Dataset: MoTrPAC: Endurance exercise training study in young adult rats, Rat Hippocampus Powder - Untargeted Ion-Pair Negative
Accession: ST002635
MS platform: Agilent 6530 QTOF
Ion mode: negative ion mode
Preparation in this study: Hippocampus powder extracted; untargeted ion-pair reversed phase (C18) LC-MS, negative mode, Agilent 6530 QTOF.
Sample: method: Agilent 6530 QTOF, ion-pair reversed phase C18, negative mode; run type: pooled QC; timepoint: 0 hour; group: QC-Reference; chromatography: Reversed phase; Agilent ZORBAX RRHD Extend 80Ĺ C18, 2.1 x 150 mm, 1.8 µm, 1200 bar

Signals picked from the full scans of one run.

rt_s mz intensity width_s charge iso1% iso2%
188 980.017 2.0e5 4 1 22 6
188 1037.932 5.6e4 4 1 33 10
188 1079.941 1.7e4 4 1 39 -
188 1051.946 1.3e4 4 1 37 -
188 982.996 4.7e3 4 - - -
188 1155.976 4.0e3 4 - - -
202 158.939 9.3e3 41 - - -
223 245.971 4.3e3 9 - - -
224 315.081 3.6e3 7 - - -
227 146.046 1.2e4 10 - - -
232 116.929 6.6e3 15 - - -
249 158.939 8.8e3 29 - - -
259 132.030 3.9e3 5 - - -
282 124.008 4.4e3 11 - - -
297 547.122 4.2e3 13 1 28 -
298 487.100 3.5e3 12 - - -
312 425.081 6.6e3 9 - - -
329 648.200 3.7e3 6 1 29 -
335 158.939 1.1e4 15 - - -
340 648.199 1.4e4 5 1 23 9
343 439.043 3.5e3 5 - - -
351 116.929 6.4e3 6 - - -
352 59.015 5.2e3 5 - - -
352 310.202 4.6e3 5 1 20 -
352 130.945 3.8e3 5 - - -
352 191.020 3.4e3 5 - - -
357 298.024 4.1e3 4 - - -
358 96.970 9.8e3 4 - - -
358 194.947 7.9e3 3 - - -
358 292.924 6.5e3 4 - - -
360 955.972 2.1e5 4 1 20 35
360 980.016 7.2e4 4 1 23 4
361 134.895 4.4e4 8 - - -
361 136.892 1.3e4 14 - - -
361 135.895 4.8e3 11 - - -
384 1010.027 7.4e3 7 1 27 -
387 89.025 5.1e3 10 - - -
387 419.048 4.6e3 9 1 19 -
393 505.002 3.5e3 19 - - -
398 116.929 9.6e3 18 - - -
